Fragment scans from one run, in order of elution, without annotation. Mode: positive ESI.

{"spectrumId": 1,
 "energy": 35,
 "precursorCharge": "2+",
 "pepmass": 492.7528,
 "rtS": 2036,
 "mz_values": [146.9345, 246.2170, 347.2939, 411.2970, 420.1775, 461.2762, 462.3534, 484.1093, 484.8709, 524.3018, 525.4066, 574.3874, 638.3864, 639.4675, 739.4162, 740.5477, 820.5309, 821.4849, 822.4729, 838.4449, 839.4771, 840.5853],
 "intensity_values": [9, 2, 3, 3, 5, 14, 6, 39, 11, 17, 9, 3, 7, 6, 4, 4, 4, 5, 3, 89, 100, 11]}

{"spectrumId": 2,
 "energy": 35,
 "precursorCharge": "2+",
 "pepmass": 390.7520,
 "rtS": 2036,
 "mz_values": [244.1108, 341.3489, 438.3822, 440.2730, 537.4117, 538.4805, 553.3760, 634.5829],
 "intensity_values": [52, 37, 1, 42, 100, 1, 3, 5]}

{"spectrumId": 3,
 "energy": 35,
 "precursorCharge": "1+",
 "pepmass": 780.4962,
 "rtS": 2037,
 "mz_values": [227.0364, 244.1294, 310.1478, 323.3712, 341.3598, 343.2994, 393.2819, 409.2758, 422.3638, 424.4128, 438.4772, 440.2960, 509.5017, 519.4210, 520.3739, 537.4957, 553.4097, 634.5810, 652.4164, 699.4120, 762.4993, 763.5161],
 "intensity_values": [1, 33, 3, 11, 1, 1, 6, 3, 3, 1, 3, 46, 8, 16, 4, 100, 15, 6, 6, 1, 8, 23]}

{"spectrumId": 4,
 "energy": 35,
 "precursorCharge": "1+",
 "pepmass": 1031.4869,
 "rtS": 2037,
 "mz_values": [459.2855, 460.3856, 537.3035, 555.3473, 560.3250, 573.3655, 698.4739, 771.1771, 830.5530, 845.4686, 846.5930, 848.3855, 849.4200, 866.4462, 867.5573, 884.4534, 885.4550, 977.4586, 995.4475, 996.4312, 1013.4454, 1014.4956],
 "intensity_values": [81, 19, 8, 11, 9, 11, 10, 7, 12, 97, 54, 58, 43, 70, 50, 100, 68, 7, 26, 16, 22, 18]}

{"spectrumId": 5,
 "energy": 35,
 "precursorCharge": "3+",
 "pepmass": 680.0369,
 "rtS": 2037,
 "mz_values": [444.3809, 531.6580, 626.8890, 627.5406, 630.4694, 636.4314, 796.3959, 798.2816, 799.0974, 852.8187, 853.8674, 862.0397, 862.6716, 896.9894, 897.7666, 953.8389, 954.6768, 1924.9973, 1935.1052, 1985.5131, 1987.9065, 1995.0472],
 "intensity_values": [14, 13, 16, 13, 33, 77, 69, 96, 19, 19, 31, 20, 22, 24, 44, 100, 23, 12, 32, 37, 17, 26]}

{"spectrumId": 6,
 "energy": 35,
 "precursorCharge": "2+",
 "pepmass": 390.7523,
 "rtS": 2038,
 "mz_values": [244.1100, 341.2648, 343.0739, 382.0223, 438.4826, 439.7136, 440.3719, 537.3820, 538.5912, 553.3795, 634.5320],
 "intensity_values": [55, 33, 1, 2, 1, 2, 37, 100, 2, 4, 4]}

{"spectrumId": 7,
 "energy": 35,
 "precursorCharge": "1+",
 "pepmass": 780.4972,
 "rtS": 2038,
 "mz_values": [227.0365, 244.1266, 310.3427, 323.3127, 341.3680, 393.3658, 420.3336, 422.4879, 424.3805, 438.3110, 440.3357, 509.5427, 519.3959, 520.4588, 537.4385, 553.4330, 585.2833, 606.6006, 634.4897, 652.5224, 762.4564, 763.5167],
 "intensity_values": [1, 29, 3, 14, 2, 4, 1, 3, 2, 1, 43, 8, 19, 3, 100, 18, 2, 1, 6, 5, 5, 15]}

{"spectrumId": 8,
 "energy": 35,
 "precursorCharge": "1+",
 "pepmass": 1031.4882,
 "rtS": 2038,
 "mz_values": [459.3279, 460.3787, 555.3389, 560.3475, 573.3124, 651.3344, 698.4121, 699.3513, 830.3591, 831.3828, 845.4249, 846.5775, 848.4171, 849.4231, 866.4546, 867.4768, 884.4927, 885.5269, 995.4885, 996.5293, 1013.5706, 1014.4236],
 "intensity_values": [78, 32, 10, 8, 13, 9, 8, 9, 15, 11, 63, 64, 56, 48, 55, 65, 100, 84, 19, 23, 24, 23]}

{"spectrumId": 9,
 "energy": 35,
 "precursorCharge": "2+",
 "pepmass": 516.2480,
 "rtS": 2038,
 "mz_values": [357.2630, 358.4268, 385.2972, 454.2155, 457.2937, 459.3206, 472.3503, 495.2288, 498.2773, 505.6786, 507.2208, 537.2589, 555.3455, 560.4260, 573.2682, 594.2803, 595.1474, 647.4756, 699.4023, 700.0668, 701.2534, 884.3869],
 "intensity_values": [3, 2, 2, 3, 2, 89, 16, 2, 57, 6, 5, 3, 21, 26, 100, 21, 6, 7, 37, 33, 4, 11]}

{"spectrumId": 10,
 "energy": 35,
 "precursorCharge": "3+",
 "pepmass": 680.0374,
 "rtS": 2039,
 "mz_values": [444.3451, 627.1381, 630.4562, 636.3701, 796.3520, 798.1011, 798.7142, 853.8137, 862.3016, 888.5486, 897.3025, 953.8445, 954.6275, 1935.9270, 1952.7484, 1960.7174, 1975.4397, 1985.9904, 1991.3856, 1992.7258, 1993.5369, 1999.7072],
 "intensity_values": [15, 23, 34, 71, 64, 50, 59, 30, 31, 20, 49, 100, 35, 16, 27, 14, 15, 16, 32, 31, 24, 20]}

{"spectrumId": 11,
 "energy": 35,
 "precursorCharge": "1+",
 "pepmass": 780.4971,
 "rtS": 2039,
 "mz_values": [244.1711, 310.0559, 323.3590, 393.3643, 409.2838, 422.4475, 424.1737, 440.3002, 509.4594, 519.4255, 520.5905, 537.3982, 553.3869, 606.3871, 616.5689, 634.4770, 652.4777, 670.4366, 762.6163, 763.5705],
 "intensity_values": [29, 3, 14, 4, 3, 2, 2, 40, 10, 20, 5, 100, 15, 1, 1, 9, 7, 1, 8, 14]}

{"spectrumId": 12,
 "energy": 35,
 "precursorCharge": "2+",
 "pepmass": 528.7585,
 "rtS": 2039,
 "mz_values": [244.1554, 303.1949, 407.3430, 448.9105, 453.7607, 462.8976, 466.3961, 507.0649, 510.6829, 511.3881, 520.1011, 591.4471, 650.3676, 660.1511, 754.4134, 755.5043, 796.4412, 811.4902, 813.2349, 814.4736, 924.5721, 925.6003],
 "intensity_values": [4, 2, 8, 8, 4, 42, 8, 3, 8, 5, 29, 10, 12, 4, 24, 4, 3, 9, 17, 3, 100, 30]}

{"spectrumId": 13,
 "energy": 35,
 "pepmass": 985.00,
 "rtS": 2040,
 "mz_values": [437.2915, 524.3802, 551.4709, 620.4521, 621.4119, 638.4766, 654.4050, 703.4135, 704.3707, 721.3311, 722.4326, 739.5343, 800.4471, 802.4767, 803.4220, 820.4869, 821.4142, 838.4508, 839.4587, 949.5024, 966.5184, 967.4966],
 "intensity_values": [2, 7, 2, 3, 2, 5, 3, 3, 2, 6, 3, 9, 10, 8, 7, 48, 21, 100, 3, 3, 15, 11]}

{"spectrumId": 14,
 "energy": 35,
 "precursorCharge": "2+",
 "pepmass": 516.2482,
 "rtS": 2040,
 "mz_values": [357.2258, 358.3141, 385.2091, 454.3246, 459.2787, 472.2842, 498.2764, 499.2961, 505.9261, 506.9333, 537.3398, 555.2582, 560.4429, 573.3884, 594.3403, 594.9609, 647.3701, 690.4346, 699.4044, 700.0156, 700.6434, 884.5242],
 "intensity_values": [4, 2, 3, 2, 92, 24, 50, 3, 8, 4, 5, 22, 19, 100, 9, 7, 5, 3, 28, 13, 15, 4]}

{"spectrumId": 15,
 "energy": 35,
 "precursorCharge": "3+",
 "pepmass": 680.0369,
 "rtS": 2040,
 "mz_values": [444.3472, 626.9818, 630.4186, 636.3917, 787.1887, 796.2610, 797.1756, 798.2948, 799.1859, 853.6369, 854.4531, 862.3644, 888.1855, 897.0507, 897.7272, 953.8831, 954.6656, 1858.6945, 1941.5624, 1963.5970, 1985.0070, 1989.7511],
 "intensity_values": [12, 17, 31, 57, 10, 50, 12, 75, 10, 17, 10, 34, 10, 22, 24, 100, 17, 9, 14, 12, 10, 10]}

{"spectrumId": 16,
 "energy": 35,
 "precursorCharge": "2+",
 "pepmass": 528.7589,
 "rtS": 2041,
 "mz_values": [244.1936, 303.0420, 407.2212, 448.8510, 453.9329, 462.9314, 466.1387, 504.6700, 510.7927, 520.0851, 520.8450, 579.1170, 591.4116, 650.4763, 659.8879, 754.4251, 755.4285, 811.4516, 812.4394, 813.4672, 924.5600, 925.5765],
 "intensity_values": [3, 4, 10, 8, 5, 46, 7, 2, 4, 29, 3, 2, 13, 12, 9, 25, 8, 8, 4, 10, 100, 30]}

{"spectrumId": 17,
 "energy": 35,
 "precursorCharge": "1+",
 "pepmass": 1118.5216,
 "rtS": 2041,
 "mz_values": [459.3757, 560.4266, 585.3054, 606.3242, 624.2677, 642.3366, 660.3392, 662.4954, 698.3618, 822.4418, 840.4312, 845.4666, 858.4539, 917.6659, 927.5430, 935.4471, 943.5249, 953.5029, 971.4377, 1064.4495, 1082.5988, 1100.4685],
 "intensity_values": [28, 5, 3, 5, 25, 20, 40, 4, 7, 4, 4, 51, 5, 11, 4, 62, 4, 65, 100, 5, 30, 22]}

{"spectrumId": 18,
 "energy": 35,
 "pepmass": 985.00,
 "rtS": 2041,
 "mz_values": [437.3356, 524.4047, 551.5186, 636.4705, 638.2972, 654.5514, 703.3533, 704.4730, 721.4928, 722.5167, 739.5049, 800.5137, 802.4879, 803.4523, 820.4857, 821.4943, 838.4716, 839.3743, 897.5936, 949.5361, 966.4764, 967.5239],
 "intensity_values": [3, 5, 3, 2, 6, 2, 4, 2, 7, 3, 10, 10, 8, 7, 49, 18, 100, 6, 2, 3, 11, 11]}

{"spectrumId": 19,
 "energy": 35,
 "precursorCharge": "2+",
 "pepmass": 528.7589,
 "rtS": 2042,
 "mz_values": [244.0824, 407.2703, 448.8851, 453.9110, 463.0074, 466.2759, 510.7687, 511.4980, 520.1379, 521.0348, 591.3950, 650.3680, 651.3859, 754.5233, 755.5786, 811.4807, 812.4965, 813.4478, 814.5240, 924.5909, 925.5996, 926.6577],
 "intensity_values": [5, 12, 5, 5, 46, 8, 4, 5, 39, 9, 10, 12, 6, 23, 6, 8, 5, 12, 5, 100, 44, 6]}

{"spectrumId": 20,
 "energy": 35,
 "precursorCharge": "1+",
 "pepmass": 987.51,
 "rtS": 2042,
 "mz_values": [525.5121, 640.3495, 704.4622, 723.4055, 741.5288, 802.4694, 803.4767, 804.4998, 805.4917, 820.4614, 821.6119, 822.4983, 823.4734, 824.4893, 838.6638, 839.6233, 840.5054, 841.5992, 951.5740, 968.5398, 969.4451, 970.5688],
 "intensity_values": [6, 6, 4, 8, 11, 11, 5, 9, 7, 4, 16, 48, 37, 7, 8, 34, 100, 36, 4, 16, 21, 7]}

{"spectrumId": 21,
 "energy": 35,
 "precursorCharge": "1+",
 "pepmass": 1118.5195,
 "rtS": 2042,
 "mz_values": [459.2762, 560.4387, 606.2920, 624.3392, 642.2773, 660.3690, 680.4460, 698.4198, 737.4290, 809.4753, 845.5189, 858.3104, 917.4976, 927.3800, 935.4786, 953.4828, 970.9275, 971.5481, 974.4720, 1064.7148, 1082.5952, 1100.5649],
 "intensity_values": [39, 7, 8, 25, 17, 47, 5, 5, 4, 4, 65, 5, 16, 4, 73, 72, 4, 100, 5, 4, 27, 19]}

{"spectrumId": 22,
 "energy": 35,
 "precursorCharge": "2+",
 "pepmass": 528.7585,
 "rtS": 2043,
 "mz_values": [244.1642, 303.2154, 407.3350, 448.8010, 453.7574, 462.7740, 463.4421, 466.2548, 511.0734, 520.1141, 591.4509, 650.4289, 659.6597, 660.3883, 754.4872, 755.4656, 811.4263, 812.4290, 813.3531, 814.2838, 924.5361, 925.6104],
 "intensity_values": [3, 2, 10, 6, 5, 30, 4, 6, 10, 23, 9, 9, 2, 3, 18, 5, 9, 2, 11, 3, 100, 18]}

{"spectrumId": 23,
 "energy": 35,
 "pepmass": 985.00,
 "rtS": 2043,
 "mz_values": [437.3823, 524.3853, 551.4047, 638.4751, 654.3810, 703.3440, 721.3922, 722.4309, 739.4297, 794.4749, 800.6060, 802.5138, 803.4548, 810.4742, 820.4944, 821.5138, 838.4375, 839.6375, 948.5154, 949.6173, 966.5026, 967.5173],
 "intensity_values": [4, 6, 2, 6, 2, 3, 5, 2, 8, 2, 8, 6, 5, 3, 46, 19, 100, 3, 3, 3, 13, 10]}

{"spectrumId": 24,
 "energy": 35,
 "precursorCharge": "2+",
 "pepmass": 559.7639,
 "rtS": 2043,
 "mz_values": [274.1444, 377.1967, 395.2856, 413.2883, 459.2607, 472.2009, 505.4270, 506.2475, 523.3311, 524.3724, 541.6956, 542.3829, 551.4055, 624.2052, 642.3593, 647.3169, 660.3318, 661.3607, 827.5002, 845.5150, 858.4765, 971.4793],
 "intensity_values": [7, 5, 8, 5, 58, 13, 3, 2, 17, 3, 100, 13, 4, 4, 8, 11, 79, 2, 3, 21, 5, 33]}

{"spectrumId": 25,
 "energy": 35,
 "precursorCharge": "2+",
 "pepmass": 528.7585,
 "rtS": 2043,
 "mz_values": [244.1753, 303.0968, 407.3420, 448.8628, 453.7754, 462.9169, 466.3289, 511.0554, 511.9448, 520.1463, 520.8861, 591.5296, 650.4640, 651.5036, 754.4116, 755.4551, 811.5673, 812.6403, 813.4517, 814.4899, 924.5195, 925.5630],
 "intensity_values": [5, 3, 8, 10, 5, 46, 5, 7, 3, 36, 7, 14, 13, 3, 23, 8, 11, 5, 13, 5, 100, 46]}

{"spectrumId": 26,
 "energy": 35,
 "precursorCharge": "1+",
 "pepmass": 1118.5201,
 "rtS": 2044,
 "mz_values": [459.3704, 560.3588, 606.2368, 607.3805, 624.2994, 642.3892, 660.3489, 680.5049, 698.4893, 737.2997, 755.2539, 809.5853, 840.4443, 845.4818, 909.4514, 917.5339, 935.4087, 953.4587, 971.5397, 1064.5094, 1082.5781, 1100.5717],
 "intensity_values": [28, 9, 4, 4, 21, 17, 42, 5, 6, 4, 3, 5, 4, 61, 4, 10, 68, 65, 100, 5, 27, 20]}

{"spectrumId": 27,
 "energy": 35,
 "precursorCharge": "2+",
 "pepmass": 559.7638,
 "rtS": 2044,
 "mz_values": [274.0517, 377.4128, 385.1846, 395.2524, 413.3549, 459.3259, 472.3596, 477.2844, 505.1922, 506.2081, 523.4605, 541.6941, 542.4137, 550.7978, 624.4463, 642.3677, 647.3824, 660.3060, 845.5747, 858.4163, 953.5481, 971.5198],
 "intensity_values": [5, 3, 4, 5, 8, 62, 16, 4, 4, 4, 11, 100, 10, 5, 6, 11, 16, 90, 23, 5, 4, 38]}

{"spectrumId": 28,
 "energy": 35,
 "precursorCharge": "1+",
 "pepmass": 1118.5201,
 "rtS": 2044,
 "mz_values": [459.3540, 460.2587, 560.3105, 624.4080, 625.3239, 642.3032, 660.3221, 661.4308, 845.4218, 846.5629, 858.4817, 917.6957, 935.4734, 936.4880, 953.4412, 954.4806, 971.4977, 972.5475, 1082.4797, 1083.6062, 1100.4292, 1101.5386],
 "intensity_values": [49, 9, 9, 23, 12, 18, 51, 15, 66, 31, 9, 13, 69, 37, 68, 42, 100, 58, 23, 21, 15, 25]}

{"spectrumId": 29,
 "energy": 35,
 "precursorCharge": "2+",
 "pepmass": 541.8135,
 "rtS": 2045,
 "mz_values": [227.0623, 244.1230, 440.3044, 468.9268, 524.6357, 530.4706, 532.8616, 533.5709, 553.5486, 643.4723, 644.5303, 740.6363, 821.5889, 839.5544, 840.5461, 867.4571, 868.4055],
 "intensity_values": [1, 28, 15, 4, 2, 2, 6, 1, 1, 29, 3, 2, 3, 100, 12, 6, 1]}

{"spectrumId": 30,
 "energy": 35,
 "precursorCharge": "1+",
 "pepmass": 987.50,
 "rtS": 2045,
 "mz_values": [639.3477, 705.4100, 723.4308, 724.3901, 740.3958, 741.4160, 801.7385, 802.5435, 803.5104, 804.5352, 805.4491, 821.5726, 822.5024, 823.5172, 838.7025, 839.7056, 840.5341, 841.5078, 951.5762, 968.5178, 969.5101, 970.4742],
 "intensity_values": [4, 4, 7, 4, 5, 7, 4, 10, 4, 8, 7, 17, 47, 29, 10, 33, 100, 22, 4, 16, 21, 4]}

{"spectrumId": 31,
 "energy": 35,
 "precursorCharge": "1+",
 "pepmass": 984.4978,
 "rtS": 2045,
 "mz_values": [437.2942, 524.2875, 551.3698, 620.3953, 636.3562, 638.4814, 654.4483, 703.4330, 704.4615, 721.4254, 722.4363, 739.5500, 800.5359, 802.3766, 803.5720, 810.6118, 820.4634, 821.4908, 838.4929, 949.5540, 966.5029, 967.5601],
 "intensity_values": [3, 6, 4, 3, 3, 6, 4, 3, 3, 6, 2, 9, 10, 11, 7, 2, 55, 20, 100, 3, 16, 11]}

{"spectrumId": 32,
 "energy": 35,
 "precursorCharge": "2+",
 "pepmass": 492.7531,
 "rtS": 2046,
 "mz_values": [146.9975, 246.2034, 347.2321, 411.0876, 419.6507, 438.8993, 448.0592, 461.3592, 475.0889, 483.9472, 524.4142, 574.4026, 638.3481, 739.4719, 820.4802, 821.4496, 838.4453],
 "intensity_values": [5, 1, 2, 2, 3, 1, 1, 10, 1, 20, 14, 1, 7, 4, 3, 3, 100]}

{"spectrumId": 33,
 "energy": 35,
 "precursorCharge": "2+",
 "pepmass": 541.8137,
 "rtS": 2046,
 "mz_values": [216.0318, 244.0919, 440.2655, 468.8405, 530.3817, 532.8423, 533.5529, 553.4005, 643.3798, 644.5397, 821.6064, 839.5449, 840.5144, 867.6022, 868.6128],
 "intensity_values": [2, 25, 16, 6, 4, 4, 1, 2, 25, 3, 2, 100, 12, 7, 1]}

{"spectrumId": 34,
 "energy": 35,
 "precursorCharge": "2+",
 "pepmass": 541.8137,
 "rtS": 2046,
 "mz_values": [216.1041, 227.0508, 244.1348, 245.1676, 440.2757, 441.3691, 468.8580, 469.4960, 524.4732, 530.4279, 532.9619, 533.6473, 553.4481, 554.3793, 643.4228, 644.4174, 821.6061, 839.5775, 840.6055, 841.5762, 867.5400, 868.5584],
 "intensity_values": [2, 1, 30, 3, 17, 3, 3, 1, 1, 3, 7, 2, 2, 1, 29, 8, 2, 100, 41, 2, 6, 3]}

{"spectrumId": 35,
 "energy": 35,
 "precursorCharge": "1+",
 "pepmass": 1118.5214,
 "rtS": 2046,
 "mz_values": [459.3425, 460.4667, 624.3567, 625.3427, 642.3295, 647.4576, 660.3372, 661.4165, 845.5234, 846.4700, 917.3779, 918.4097, 935.5552, 936.5026, 953.4695, 954.5117, 971.5278, 972.5311, 1082.5945, 1083.5543, 1100.4343, 1101.5312],
 "intensity_values": [44, 8, 22, 10, 19, 6, 35, 10, 44, 20, 10, 8, 57, 31, 57, 23, 100, 46, 26, 14, 24, 9]}

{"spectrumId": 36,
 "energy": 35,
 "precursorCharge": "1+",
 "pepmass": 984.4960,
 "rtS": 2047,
 "mz_values": [437.3753, 524.3772, 551.3580, 636.3505, 638.4456, 654.3410, 703.3285, 704.2578, 721.4343, 722.4728, 739.4001, 800.5071, 802.3844, 803.4053, 810.5396, 820.5171, 821.4747, 838.5074, 897.6318, 949.5061, 966.4973, 967.5701],
 "intensity_values": [3, 6, 3, 2, 7, 2, 4, 2, 7, 2, 8, 12, 7, 7, 3, 57, 20, 100, 2, 3, 13, 9]}

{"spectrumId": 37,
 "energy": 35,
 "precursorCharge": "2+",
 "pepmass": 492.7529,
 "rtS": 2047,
 "mz_values": [147.0640, 347.2382, 411.3535, 419.7561, 438.9263, 448.0757, 461.3018, 475.2020, 483.9551, 524.3101, 574.2696, 638.3091, 739.4072, 781.5935, 820.4869, 821.5587, 838.4826],
 "intensity_values": [5, 2, 2, 2, 2, 2, 10, 2, 20, 12, 1, 6, 4, 2, 4, 2, 100]}

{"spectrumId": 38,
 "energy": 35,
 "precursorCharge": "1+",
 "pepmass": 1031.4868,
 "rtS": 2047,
 "mz_values": [459.3270, 464.1893, 482.2877, 537.2338, 555.2645, 560.4760, 573.4199, 647.4097, 650.3676, 651.3179, 668.4019, 680.4504, 698.3759, 771.4424, 830.5410, 840.4989, 845.4456, 848.4801, 866.4481, 884.4260, 995.4351, 1013.4614],
 "intensity_values": [75, 4, 4, 4, 10, 10, 17, 4, 4, 7, 4, 7, 8, 5, 12, 4, 88, 60, 76, 100, 26, 21]}

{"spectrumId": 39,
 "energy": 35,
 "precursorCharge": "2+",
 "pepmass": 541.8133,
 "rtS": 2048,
 "mz_values": [216.0705, 227.1350, 244.1574, 440.2670, 468.8828, 524.3137, 530.3837, 533.0350, 553.4965, 624.4824, 643.4437, 644.4916, 821.5986, 822.6426, 839.5134, 840.5715, 867.5891],
 "intensity_values": [1, 1, 26, 14, 3, 1, 4, 7, 2, 1, 30, 3, 2, 1, 100, 10, 6]}

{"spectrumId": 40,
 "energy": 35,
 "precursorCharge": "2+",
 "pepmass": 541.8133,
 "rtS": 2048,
 "mz_values": [216.0399, 244.1424, 245.2136, 440.2618, 441.3040, 468.8940, 469.5187, 524.2808, 530.4671, 533.1060, 553.4761, 643.3795, 644.4509, 652.3117, 780.6049, 821.6609, 822.6697, 839.5305, 840.5518, 841.6520, 867.5625, 868.6572],
 "intensity_values": [1, 31, 3, 18, 3, 4, 1, 1, 3, 12, 3, 28, 10, 1, 2, 2, 2, 100, 43, 2, 7, 2]}

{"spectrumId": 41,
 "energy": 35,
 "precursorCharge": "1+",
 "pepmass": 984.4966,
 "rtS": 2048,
 "mz_values": [437.3773, 524.3700, 551.3718, 574.4684, 638.4032, 654.4170, 703.3862, 704.5217, 721.3820, 722.4622, 739.4513, 794.4518, 800.5188, 802.4246, 803.4791, 810.5488, 820.4543, 821.4692, 838.4473, 897.5583, 966.5332, 967.5570],
 "intensity_values": [3, 5, 3, 2, 6, 3, 3, 3, 6, 3, 9, 2, 12, 10, 7, 3, 51, 22, 100, 2, 16, 10]}

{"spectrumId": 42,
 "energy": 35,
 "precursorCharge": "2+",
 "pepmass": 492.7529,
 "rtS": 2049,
 "mz_values": [147.0533, 347.2709, 411.1216, 419.6483, 439.1980, 447.9717, 461.3761, 475.1687, 483.9356, 524.2918, 574.3335, 638.3651, 739.3764, 781.5192, 782.6518, 820.4686, 821.4781, 838.4898],
 "intensity_values": [5, 2, 1, 3, 6, 4, 10, 2, 19, 15, 1, 5, 4, 2, 1, 5, 3, 100]}

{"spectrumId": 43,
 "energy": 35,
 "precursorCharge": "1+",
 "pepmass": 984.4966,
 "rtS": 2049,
 "mz_values": [524.3208, 638.3781, 654.3859, 703.4420, 704.3600, 721.4314, 722.4811, 739.4272, 800.4589, 801.4822, 802.4243, 803.3860, 810.5220, 820.4901, 821.4640, 822.4426, 838.4767, 839.4623, 949.5205, 966.5081, 967.5270, 968.5021],
 "intensity_values": [5, 6, 3, 3, 4, 6, 4, 10, 10, 3, 6, 8, 3, 45, 34, 7, 100, 37, 3, 11, 16, 3]}

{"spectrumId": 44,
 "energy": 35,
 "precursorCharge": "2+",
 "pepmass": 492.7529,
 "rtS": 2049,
 "mz_values": [146.9305, 347.1920, 411.3109, 419.6912, 439.0616, 448.1409, 461.2517, 462.4146, 484.0526, 484.8807, 524.3114, 525.2338, 574.3204, 638.3589, 639.4794, 739.4083, 781.3824, 782.4266, 820.4473, 821.4578, 838.4429, 839.4981],
 "intensity_values": [5, 3, 2, 3, 3, 4, 12, 2, 28, 2, 16, 2, 2, 8, 2, 3, 3, 2, 4, 4, 100, 29]}

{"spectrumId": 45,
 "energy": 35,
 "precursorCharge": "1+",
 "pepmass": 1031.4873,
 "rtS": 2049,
 "mz_values": [459.2806, 537.2972, 555.2734, 560.3392, 573.3734, 611.3748, 647.2349, 650.5186, 698.5089, 735.4321, 771.4615, 809.4701, 822.2812, 827.5828, 830.4492, 845.4548, 848.4766, 866.4263, 884.5139, 977.5464, 995.4738, 1013.5518],
 "intensity_values": [71, 5, 10, 7, 11, 4, 4, 5, 7, 6, 5, 5, 5, 4, 13, 97, 68, 85, 100, 3, 33, 28]}

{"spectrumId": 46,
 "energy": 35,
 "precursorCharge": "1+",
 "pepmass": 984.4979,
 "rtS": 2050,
 "mz_values": [437.2780, 524.4449, 620.4189, 638.4317, 703.4072, 704.5172, 721.4102, 722.4915, 739.4098, 740.5238, 800.4272, 801.6085, 802.4598, 803.4467, 820.5046, 821.4948, 822.5760, 838.4899, 839.4797, 966.5483, 967.5403, 968.5975],
 "intensity_values": [3, 6, 3, 7, 3, 5, 6, 6, 8, 4, 9, 5, 7, 10, 44, 41, 9, 100, 42, 12, 18, 5]}

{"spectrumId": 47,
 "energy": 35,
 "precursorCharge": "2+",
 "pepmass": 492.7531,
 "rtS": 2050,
 "mz_values": [147.0124, 347.2549, 411.1740, 419.6609, 439.0921, 447.9620, 448.8949, 461.2654, 462.3249, 483.8025, 484.4440, 524.3214, 525.3855, 574.3771, 638.3098, 639.4988, 739.3925, 781.5518, 820.5215, 821.4571, 838.4612, 839.5752],
 "intensity_values": [6, 2, 3, 3, 5, 4, 2, 13, 1, 14, 13, 17, 3, 2, 7, 1, 3, 2, 4, 4, 100, 26]}

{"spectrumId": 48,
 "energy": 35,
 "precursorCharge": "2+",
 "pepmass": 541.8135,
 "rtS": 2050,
 "mz_values": [216.0871, 244.1475, 245.2018, 440.2504, 441.2070, 469.0255, 524.6859, 530.3864, 533.1036, 553.4225, 624.4612, 625.6385, 643.4449, 644.4809, 780.6746, 821.5928, 822.5403, 839.4974, 840.5554, 841.5594, 867.5264, 868.5474],
 "intensity_values": [2, 29, 3, 17, 2, 3, 2, 4, 10, 2, 1, 1, 31, 7, 1, 2, 2, 100, 40, 1, 6, 3]}

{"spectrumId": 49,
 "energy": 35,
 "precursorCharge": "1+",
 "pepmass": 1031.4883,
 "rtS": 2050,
 "mz_values": [459.3429, 555.2504, 560.2554, 573.3969, 647.3101, 651.3005, 662.6637, 668.2368, 680.3533, 686.4044, 698.4543, 735.4487, 771.4194, 827.4484, 830.4785, 840.6014, 845.4031, 848.4210, 866.5005, 884.5260, 995.4224, 1013.4603],
 "intensity_values": [70, 8, 6, 9, 4, 5, 4, 4, 3, 3, 6, 7, 6, 3, 13, 3, 91, 62, 78, 100, 34, 19]}

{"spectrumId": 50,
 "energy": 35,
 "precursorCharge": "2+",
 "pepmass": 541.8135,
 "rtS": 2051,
 "mz_values": [216.1099, 227.0779, 244.1362, 245.1206, 440.2748, 441.3112, 468.9835, 524.5683, 530.4228, 531.4040, 533.0833, 534.1749, 553.2790, 643.4037, 644.4507, 645.5464, 822.6323, 839.5458, 840.5384, 841.5089, 867.6106, 868.6147],
 "intensity_values": [2, 2, 32, 4, 20, 4, 4, 2, 4, 2, 13, 1, 2, 33, 13, 2, 2, 100, 46, 12, 6, 3]}

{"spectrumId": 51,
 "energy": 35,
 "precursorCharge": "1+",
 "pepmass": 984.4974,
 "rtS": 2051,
 "mz_values": [437.3167, 524.3354, 551.3561, 638.4158, 704.3829, 721.4246, 722.4701, 739.4087, 740.5528, 800.4973, 801.4937, 802.5098, 803.4679, 820.5101, 821.5068, 822.5795, 838.4508, 839.5212, 949.5237, 966.5817, 967.5398, 968.6074],
 "intensity_values": [4, 6, 4, 6, 4, 7, 5, 9, 4, 12, 3, 8, 8, 48, 37, 7, 100, 41, 3, 15, 16, 5]}

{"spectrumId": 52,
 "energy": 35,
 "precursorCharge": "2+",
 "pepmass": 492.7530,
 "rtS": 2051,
 "mz_values": [146.9678, 246.1490, 347.1696, 411.0495, 419.7401, 439.0731, 448.0075, 461.2433, 462.3687, 484.0695, 484.9405, 524.2906, 525.3649, 574.3217, 638.5031, 739.4261, 740.3323, 781.4601, 820.4351, 821.5146, 838.4595, 839.5720],
 "intensity_values": [5, 2, 3, 2, 2, 5, 6, 12, 2, 24, 1, 14, 2, 2, 6, 3, 1, 2, 4, 4, 100, 26]}

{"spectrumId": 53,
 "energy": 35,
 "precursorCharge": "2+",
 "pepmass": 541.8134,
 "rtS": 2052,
 "mz_values": [216.1136, 244.1520, 245.2133, 431.2687, 440.2714, 441.3521, 469.0060, 530.3353, 531.5189, 532.8956, 533.5384, 553.4559, 643.4276, 644.4465, 645.4326, 821.5120, 822.4302, 839.5347, 840.5818, 841.6557, 867.5918, 868.5224],
 "intensity_values": [2, 34, 4, 1, 19, 5, 5, 3, 2, 6, 7, 3, 32, 12, 2, 2, 2, 100, 49, 12, 7, 3]}

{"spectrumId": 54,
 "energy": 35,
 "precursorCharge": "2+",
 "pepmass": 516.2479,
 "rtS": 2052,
 "mz_values": [385.2242, 454.2318, 459.3995, 472.2894, 498.3085, 499.2942, 505.8098, 507.0849, 537.2477, 555.2574, 560.3964, 573.3278, 593.8645, 594.4838, 595.0878, 647.3793, 699.7145, 700.4926, 786.3005, 845.5859, 884.5430],
 "intensity_values": [4, 2, 78, 16, 62, 3, 2, 2, 3, 22, 18, 100, 2, 4, 2, 6, 8, 3, 1, 2, 6]}

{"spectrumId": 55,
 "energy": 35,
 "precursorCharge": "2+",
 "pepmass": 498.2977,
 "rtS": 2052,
 "mz_values": [244.1129, 425.2946, 440.3434, 480.6631, 489.4131, 490.5025, 538.5687, 539.4046, 553.2333, 556.5251, 734.7357, 735.5461, 736.6202, 752.4954, 753.5073, 832.5571],
 "intensity_values": [35, 5, 9, 1, 100, 1, 1, 10, 1, 8, 13, 36, 6, 87, 7, 1]}

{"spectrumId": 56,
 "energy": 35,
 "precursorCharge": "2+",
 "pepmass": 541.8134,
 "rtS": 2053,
 "mz_values": [216.1047, 227.1024, 244.1078, 245.2164, 440.2891, 441.3120, 468.9209, 524.6055, 530.3624, 531.3359, 533.1093, 534.0761, 553.4082, 643.3957, 644.5078, 780.6057, 821.5030, 839.5423, 840.5723, 841.5486, 867.5830, 868.6121],
 "intensity_values": [2, 1, 34, 4, 18, 5, 4, 2, 5, 2, 13, 2, 2, 32, 13, 1, 2, 100, 49, 12, 7, 4]}

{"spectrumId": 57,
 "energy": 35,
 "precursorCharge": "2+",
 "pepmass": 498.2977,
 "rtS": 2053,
 "mz_values": [227.0759, 244.1312, 425.2527, 426.0524, 440.2948, 489.4510, 490.8358, 539.3644, 553.4642, 556.4203, 717.3867, 734.7180, 735.5058, 736.6562, 752.4762, 753.5142],
 "intensity_values": [2, 37, 5, 1, 9, 100, 1, 7, 2, 9, 1, 13, 37, 5, 84, 10]}

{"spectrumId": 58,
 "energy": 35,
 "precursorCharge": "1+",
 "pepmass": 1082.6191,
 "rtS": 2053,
 "mz_values": [428.2632, 440.3912, 512.3452, 530.3951, 537.3459, 553.3114, 606.4251, 615.5435, 624.4979, 625.4928, 627.4049, 643.4882, 740.4940, 811.5375, 821.5142, 822.6080, 839.6078, 867.5927, 936.6488, 1047.4846, 1064.7751, 1065.7791],
 "intensity_values": [2, 4, 5, 5, 5, 4, 3, 4, 13, 7, 3, 36, 6, 8, 11, 3, 100, 5, 4, 2, 9, 8]}

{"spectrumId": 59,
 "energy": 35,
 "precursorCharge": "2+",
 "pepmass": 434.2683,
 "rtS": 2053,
 "mz_values": [147.1508, 216.0285, 227.1982, 244.1328, 245.1755, 315.2765, 329.2828, 343.1639, 364.2052, 369.4119, 393.1922, 400.3675, 410.3716, 425.5079, 428.3681, 440.3307, 525.2099, 553.4426, 624.4595, 625.4930, 652.3895, 721.5482],
 "intensity_values": [2, 4, 2, 70, 2, 6, 10, 2, 2, 6, 6, 3, 19, 2, 25, 2, 2, 6, 100, 5, 10, 4]}

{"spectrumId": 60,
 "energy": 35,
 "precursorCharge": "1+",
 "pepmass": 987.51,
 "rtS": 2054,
 "mz_values": [525.3731, 639.4818, 640.5361, 723.4545, 740.4775, 741.4161, 802.4319, 803.4518, 804.4988, 805.4325, 820.5709, 821.6047, 822.5183, 823.4858, 824.5371, 838.5687, 839.7064, 840.5413, 841.4862, 968.5981, 969.5308, 970.6135],
 "intensity_values": [4, 5, 5, 6, 4, 8, 13, 7, 9, 8, 5, 18, 53, 31, 5, 9, 41, 100, 27, 15, 19, 4]}

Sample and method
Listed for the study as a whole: food metagenome, blank sample
Mass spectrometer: LTQ-FT (Thermo Fisher Scientific)
This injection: food: Yogurt; organism: food metagenome
Dataset: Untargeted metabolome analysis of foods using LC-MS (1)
